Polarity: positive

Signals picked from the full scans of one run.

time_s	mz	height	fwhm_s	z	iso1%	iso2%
157	749.389	9.6e3	3	-	-	-
157	950.090	9.2e3	3	1	40	-
157	642.623	8.9e3	3	-	-	-
157	782.244	8.2e3	2	1	79	-
157	749.222	7.4e3	2	2	77	-
157	715.790	7.0e3	2	-	-	-
157	671.493	6.6e3	2	-	-	-
157	448.188	6.5e3	2	3	69	-
157	707.655	5.9e3	4	-	-	-
157	789.059	5.9e3	3	-	-	-
157	701.655	5.6e3	3	-	-	-
157	939.282	5.5e3	2	-	-	-
157	587.568	5.4e3	2	-	-	-
157	702.363	5.4e3	3	-	-	-
157	789.228	4.8e3	2	-	-	-
157	813.415	4.8e3	2	3	128	-
157	924.279	4.7e3	2	-	-	-
157	619.318	4.5e3	3	-	-	-
157	516.286	4.4e3	2	-	-	-
157	701.505	4.4e3	2	-	-	-
157	705.505	4.2e3	3	-	-	-
157	697.219	4.1e3	2	-	-	-
157	713.217	4.0e3	3	-	-	-
157	699.502	3.8e3	2	-	-	-
157	694.790	3.7e3	2	-	-	-
157	610.319	3.7e3	1	-	-	-
157	610.568	3.6e3	2	-	-	-
157	701.929	1.3e4	2	-	-	-
157	702.074	1.2e4	2	-	-	-
157	701.789	1.1e4	2	-	-	-
157	818.747	1.1e4	2	-	-	-
157	642.630	8.1e3	2	-	-	-
157	818.580	7.7e3	2	3	108	-
157	819.082	7.5e3	2	-	-	-
157	701.644	6.6e3	3	-	-	-
157	614.313	6.4e3	2	-	-	-
157	383.228	6.1e3	3	-	-	-
157	373.215	5.4e3	2	-	-	-
157	392.188	5.1e3	2	-	-	-
157	707.511	5.0e3	6	-	-	-
157	614.443	4.7e3	2	-	-	-
157	701.514	4.5e3	3	-	-	-
157	257.975	4.0e3	3	-	-	-
157	707.360	3.5e3	4	-	-	-
157	619.446	3.4e3	3	-	-	-
157	614.198	3.2e3	2	-	-	-
157	745.416	1.2e4	2	-	-	-
157	702.217	8.0e3	3	-	-	-
157	707.795	7.0e3	3	-	-	-
157	236.999	4.6e3	26	-	-	-
157	825.256	3.8e3	2	3	114	-
158	456.648	5.5e3	2	-	-	-
158	570.553	4.3e3	2	2	68	-
158	825.434	4.2e3	3	-	-	-
158	701.364	4.0e3	3	-	-	-
158	711.513	3.6e3	6	-	-	-
158	646.624	1.8e4	2	-	-	-
158	456.849	7.8e3	3	-	-	-
158	678.064	6.5e3	2	-	-	-
158	904.872	5.4e3	2	-	-	-
158	593.437	4.9e3	2	-	-	-
158	477.056	4.7e3	2	-	-	-
158	570.801	4.4e3	2	-	-	-
158	477.257	4.2e3	2	-	-	-
158	647.205	3.7e3	2	-	-	-
158	701.224	3.6e3	2	-	-	-
158	490.646	3.4e3	1	-	-	-
158	169.046	3.3e3	73	-	-	-
158	790.080	2.0e4	2	3	119	-
158	592.811	1.8e4	2	2	51	-
158	646.769	1.7e4	2	-	-	-
158	790.576	1.6e4	2	-	-	-
158	593.187	1.6e4	2	-	-	-
158	565.926	1.5e4	2	-	-	-
158	646.486	1.5e4	2	-	-	-
158	754.230	1.5e4	2	-	-	-
158	566.052	1.4e4	2	-	-	-
158	677.923	1.4e4	2	-	-	-
158	646.913	1.2e4	2	-	-	-
158	565.803	1.2e4	2	2	50	-
158	754.066	1.1e4	2	3	114	-
158	677.213	1.1e4	2	1	37	-
158	566.178	9.2e3	2	-	-	-
158	754.563	8.8e3	2	-	-	-
158	789.908	8.8e3	2	-	-	-
158	948.084	8.7e3	2	-	-	-
158	948.291	8.1e3	2	-	-	-
158	592.681	7.5e3	2	-	-	-
158	646.341	7.3e3	2	1	27	-
158	647.060	7.2e3	2	-	-	-
158	507.766	6.5e3	2	3	115	-
158	947.889	6.1e3	2	-	-	-
158	609.518	5.5e3	2	-	-	-
158	565.681	5.4e3	2	-	-	-
158	796.564	5.4e3	2	-	-	-
158	905.073	5.2e3	2	-	-	-
158	948.487	5.0e3	2	-	-	-
158	796.400	4.5e3	2	3	97	-
158	753.896	4.5e3	2	1	53	-
158	502.218	4.0e3	2	3	72	-
158	435.520	3.9e3	2	-	-	-
158	609.114	3.5e3	2	-	-	-
158	566.429	3.2e3	1	-	-	-
158	683.064	3.1e3	2	-	-	-
159	593.059	1.9e4	2	-	-	-
159	507.934	1.2e4	2	3	47	-
159	190.089	5.6e3	2	-	-	-
159	519.773	4.8e3	2	-	-	-
159	519.942	4.0e3	3	-	-	-
159	366.903	3.5e3	2	-	-	-
159	342.206	3.1e3	2	-	-	-
159	623.523	3.1e3	2	-	-	-
159	360.211	7.0e3	2	1	28	-
159	421.218	3.3e3	2	-	-	-
160	371.226	1.1e4	2	1	18	-
160	742.131	9.1e3	2	2	52	-
160	495.258	8.2e3	2	-	-	-
160	594.509	6.3e3	2	-	-	-
160	454.686	4.7e3	3	2	48	-
160	601.501	4.4e3	2	-	-	-
160	639.537	3.5e3	2	-	-	-
160	362.244	3.2e3	2	-	-	-
160	639.330	3.1e3	3	-	-	-
160	388.253	1.9e4	2	1	17	-
160	571.099	1.8e4	2	-	-	-
160	571.304	1.7e4	2	-	-	-
160	593.707	1.6e4	2	1	17	-
160	594.312	1.5e4	3	-	-	-
160	571.501	9.5e3	2	-	-	-
160	713.620	7.6e3	2	2	51	-
160	741.881	7.3e3	2	2	111	-
160	713.369	6.1e3	2	2	111	-
160	476.085	4.8e3	2	3	69	-
160	571.696	4.5e3	2	-	-	-
160	495.432	4.3e3	2	-	-	-
160	599.389	4.1e3	2	-	-	-
160	475.919	4.0e3	2	3	100	-
160	218.977	4.0e3	2	-	-	-
160	410.189	3.7e3	1	-	-	-
160	177.138	3.6e3	5	-	-	-
160	601.701	3.5e3	1	-	-	-
160	570.899	1.1e4	2	-	-	-
160	495.087	7.6e3	3	-	-	-
160	494.267	4.8e3	2	-	-	-
160	369.196	3.1e3	1	-	-	-
161	585.141	6.4e3	3	-	-	-
161	701.962	5.7e3	2	-	-	-
161	624.613	5.4e3	2	-	-	-
161	701.766	5.2e3	2	-	-	-
161	699.100	4.4e3	1	2	102	-
161	624.041	3.9e3	2	-	-	-
161	667.090	3.8e3	2	-	-	-
161	606.988	3.1e3	2	-	-	-
161	728.209	1.3e4	3	-	-	-
161	624.330	9.8e3	2	-	-	-
161	728.043	9.8e3	3	3	130	-
161	624.474	8.0e3	2	-	-	-
161	624.185	7.4e3	3	-	-	-
161	728.546	7.2e3	3	-	-	-
161	584.971	6.4e3	2	3	72	-
161	699.356	5.5e3	2	-	-	-
161	727.876	5.4e3	3	1	36	-
161	606.822	5.0e3	2	-	-	-
161	873.653	4.3e3	3	-	-	-
161	702.165	3.8e3	2	-	-	-
161	377.143	3.4e3	2	-	-	-
161	624.757	3.1e3	2	-	-	-
161	605.309	7.2e3	2	2	71	-
161	245.186	4.8e3	2	-	-	-
161	336.193	4.1e3	2	-	-	-
161	627.293	3.6e3	2	-	-	-
161	873.850	3.5e3	2	-	-	-
161	617.359	1.5e4	2	1	29	-
161	450.252	8.0e3	2	2	52	-
161	450.503	7.9e3	3	-	-	-
161	543.615	7.8e3	2	3	78	-
161	257.979	4.4e3	5	-	-	-
161	176.554	4.1e3	226	-	-	-
161	664.945	4.0e3	2	-	-	-
161	452.719	3.8e3	2	-	-	-
161	599.995	3.2e3	3	3	91	-
162	450.246	7.0e3	3	2	59	-
162	787.369	1.3e4	2	2	50	-
162	830.200	1.1e4	2	-	-	-
162	947.954	1.1e4	3	-	-	-
162	147.091	1.0e4	4	1	12	-
162	793.183	9.9e3	2	-	-	-
162	506.626	9.1e3	2	3	90	-
162	688.334	7.7e3	2	-	-	-
162	766.965	7.6e3	2	-	-	-
162	792.983	7.0e3	2	1	43	-
162	830.000	6.2e3	2	-	-	-
162	688.539	6.0e3	2	-	-	-
162	831.002	5.4e3	2	-	-	-
162	246.170	4.9e3	2	-	-	-
162	638.970	4.3e3	3	-	-	-
162	860.167	4.1e3	2	-	-	-
162	796.856	3.7e3	2	2	78	-
162	904.621	3.6e3	2	-	-	-
162	859.919	3.5e3	2	2	98	-
162	904.820	3.5e3	2	-	-	-
162	953.953	3.1e3	2	-	-	-
162	948.958	1.7e4	2	-	-	-
162	766.562	1.6e4	2	-	-	-
162	830.397	1.3e4	2	-	-	-
162	766.360	1.3e4	2	-	-	-
162	830.600	1.3e4	2	-	-	-
162	766.760	1.2e4	2	-	-	-
162	793.386	1.1e4	2	-	-	-
162	957.944	7.4e3	2	-	-	-
162	787.122	6.5e3	2	2	149	-
162	957.696	6.4e3	2	2	93	-
162	766.160	5.9e3	3	1	72	-
162	793.787	5.7e3	2	-	-	-
162	630.300	5.5e3	2	-	-	-
162	298.039	4.8e3	5	-	-	-
162	991.225	4.8e3	2	2	76	-
162	330.204	4.6e3	2	-	-	-
162	629.902	4.4e3	2	-	-	-
162	991.475	4.2e3	2	-	-	-
162	774.151	3.7e3	2	-	-	-
162	837.990	3.6e3	2	-	-	-
162	958.448	3.5e3	2	-	-	-
162	630.503	3.4e3	2	-	-	-
162	763.565	3.4e3	2	-	-	-
162	773.951	3.1e3	2	-	-	-
163	947.963	1.3e4	2	-	-	-
163	830.791	8.1e3	3	-	-	-
163	793.583	8.1e3	3	-	-	-
163	630.095	5.7e3	2	-	-	-
163	789.782	4.0e3	3	-	-	-
163	461.013	3.8e3	2	2	67	-
163	826.994	3.4e3	2	-	-	-
163	461.267	3.3e3	3	-	-	-
163	346.197	1.4e4	2	-	-	-
163	486.923	8.5e3	2	-	-	-
163	749.118	4.6e3	2	-	-	-
163	749.877	4.4e3	1	-	-	-
163	640.329	4.1e3	4	2	86	-
163	755.360	3.4e3	2	-	-	-
163	789.974	3.4e3	3	-	-	-
163	201.581	3.3e3	2	-	-	-
163	192.576	3.2e3	2	-	-	-
163	583.699	1.5e4	2	-	-	-
163	511.759	1.2e4	2	-	-	-
163	486.420	1.0e4	2	3	132	-
163	583.499	1.0e4	2	-	-	-
163	516.304	7.6e3	2	2	51	-
163	584.103	6.9e3	2	-	-	-
163	729.371	6.3e3	3	-	-	-
163	272.933	6.1e3	7	-	-	-
163	681.672	5.4e3	2	3	111	-
163	187.108	5.0e3	2	-	-	-
163	729.123	3.8e3	2	-	-	-
163	709.368	3.5e3	5	-	-	-
163	465.920	3.0e3	2	3	71	-
164	743.749	1.0e4	2	-	-	-
164	511.508	8.4e3	2	2	81	-
164	279.092	7.9e3	22	-	-	-
164	729.379	6.1e3	3	-	-	-
164	498.259	5.2e3	2	1	45	-
164	257.975	3.9e3	2	-	-	-
164	622.319	3.6e3	2	-	-	-
164	584.302	3.2e3	2	-	-	-
164	301.075	3.0e3	25	-	-	-
164	919.702	2.2e4	2	2	80	-
164	735.760	1.8e4	2	1	57	-
164	736.569	1.8e4	3	-	-	-
164	920.452	1.2e4	2	-	-	-
164	919.452	9.3e3	2	-	-	-
164	743.550	8.6e3	2	-	-	-
164	743.952	7.3e3	2	-	-	-
164	743.354	5.6e3	2	-	-	-
164	273.955	5.3e3	3	-	-	-
164	519.270	4.8e3	2	-	-	-
164	298.045	4.7e3	9	-	-	-
164	929.186	4.2e3	2	2	86	-
164	622.797	3.9e3	2	-	-	-
164	619.957	3.3e3	2	-	-	-
164	619.631	3.3e3	2	2	52	-
164	413.881	1.0e4	2	3	66	-
164	394.874	4.8e3	2	3	66	-
164	620.310	4.5e3	2	-	-	-
164	628.284	3.4e3	2	3	97	-
165	587.312	8.3e3	2	3	78	-
165	478.239	7.9e3	2	2	66	-
165	478.489	7.6e3	2	-	-	-
165	491.932	6.3e3	2	3	83	-
165	721.756	5.5e3	2	-	-	-
165	721.954	5.0e3	2	-	-	-
165	574.324	4.8e3	2	3	70	-
165	722.166	3.7e3	2	-	-	-
165	400.585	3.6e3	2	-	-	-
165	545.682	3.0e3	2	-	-	-
165	638.246	8.2e3	2	2	68	-
165	637.311	4.4e3	2	3	75	-
165	901.951	3.2e3	2	2	97	-
165	437.235	2.2e4	2	1	19	-
165	441.182	1.8e4	2	-	-	-
165	538.784	1.6e4	2	2	38	-
165	538.529	1.4e4	2	2	82	-
165	463.162	8.3e3	2	-	-	-
165	415.253	7.8e3	1	-	-	-
165	443.180	6.8e3	1	-	-	-
165	378.165	4.6e3	3	-	-	-
165	694.863	4.5e3	2	2	84	-
165	506.274	4.5e3	2	-	-	-
165	506.525	3.1e3	2	-	-	-
166	300.199	1.8e4	2	2	35	-
166	263.138	9.5e3	3	-	-	-
166	360.235	5.5e3	3	-	-	-
166	534.536	4.1e3	2	-	-	-
166	688.772	1.3e4	2	2	60	-
166	669.800	6.4e3	2	2	55	-
166	525.865	4.1e3	2	-	-	-
166	532.865	3.8e3	2	-	-	-
166	236.073	3.8e3	4	-	-	-
166	680.786	3.7e3	2	2	72	-
166	534.285	3.6e3	2	-	-	-
166	532.466	3.3e3	2	-	-	-
166	384.872	3.3e3	1	-	-	-
166	456.485	1.4e4	3	-	-	-
166	456.238	1.4e4	3	-	-	-
166	343.130	7.5e3	2	-	-	-
166	381.204	6.1e3	2	2	34	-
166	532.666	5.4e3	2	-	-	-
166	381.458	4.9e3	2	-	-	-
166	257.979	4.7e3	8	-	-	-
166	677.362	3.6e3	3	2	66	-
166	526.064	3.6e3	2	-	-	-
166	365.189	3.2e3	2	-	-	-
167	397.227	2.0e4	2	2	46	-
167	492.651	1.2e4	2	-	-	-
167	492.850	9.3e3	2	-	-	-
167	507.937	7.8e3	2	3	64	-
167	356.685	4.9e3	2	-	-	-
167	607.977	4.9e3	2	3	119	-
167	465.972	3.5e3	2	-	-	-
167	456.989	3.1e3	2	-	-	-
167	492.449	1.1e4	3	-	-	-
167	615.562	8.4e3	2	-	-	-
167	615.309	6.8e3	2	2	93	-
167	583.311	6.0e3	3	3	55	-
167	493.050	5.3e3	2	-	-	-
167	248.223	1.5e4	2	-	-	-
167	441.790	6.0e3	2	2	57	-
167	911.945	4.7e3	2	2	91	-
167	294.862	3.8e3	3	-	-	-
167	882.561	5.8e3	2	-	-	-
167	218.974	3.6e3	10	-	-	-
167	537.294	3.3e3	3	-	-	-
168	481.747	1.3e4	2	-	-	-
168	481.496	1.0e4	2	2	72	-
168	245.135	4.8e3	2	-	-	-
168	278.187	3.7e3	2	-	-	-
168	328.222	3.4e3	2	-	-	-
168	443.267	6.6e3	3	-	-	-
168	231.907	5.4e3	16	-	-	-
168	555.361	4.9e3	2	-	-	-
168	609.300	4.8e3	2	1	41	-
168	640.143	3.8e3	2	-	-	-
168	462.256	3.6e3	1	-	-	-
168	430.235	3.1e3	2	-	-	-
168	537.540	3.1e3	2	-	-	-
168	692.344	3.8e3	3	-	-	-
169	640.343	3.3e3	3	-	-	-
169	272.936	6.7e3	6	-	-	-
169	711.305	5.5e3	3	2	82	-
169	384.857	4.8e3	2	-	-	-
169	576.779	3.1e3	2	2	73	-
169	497.137	3.6e3	1	3	55	-
169	557.294	3.6e3	3	3	87	-
169	497.304	3.2e3	1	-	-	-
170	513.298	4.8e3	2	-	-	-
170	298.040	5.0e3	7	-	-	-
170	513.049	3.2e3	2	-	-	-
170	476.305	1.8e4	2	1	18	-
170	481.261	1.3e4	2	1	22	-
170	498.948	4.0e3	2	-	-	-
170	459.275	3.4e3	2	-	-	-
171	235.181	8.0e3	2	-	-	-
171	147.036	3.9e3	14	-	-	-
171	645.811	3.4e3	2	-	-	-
171	645.319	5.9e3	2	-	-	-
171	429.267	3.5e3	2	-	-	-
172	498.289	4.6e3	2	-	-	-
172	580.799	4.5e3	2	-	-	-
172	498.544	3.6e3	2	-	-	-
172	538.529	1.3e4	2	-	-	-
172	538.280	1.1e4	3	2	67	-
172	431.025	3.5e3	2	-	-	-
172	847.896	3.0e3	2	2	104	-
172	594.614	7.9e3	2	-	-	-
172	433.941	5.0e3	2	2	59	-
172	434.192	4.9e3	2	-	-	-
172	595.284	4.4e3	2	-	-	-
172	554.263	3.9e3	2	-	-	-
172	519.299	3.6e3	2	3	87	-
172	539.031	3.4e3	2	-	-	-
172	469.497	3.4e3	3	2	79	-
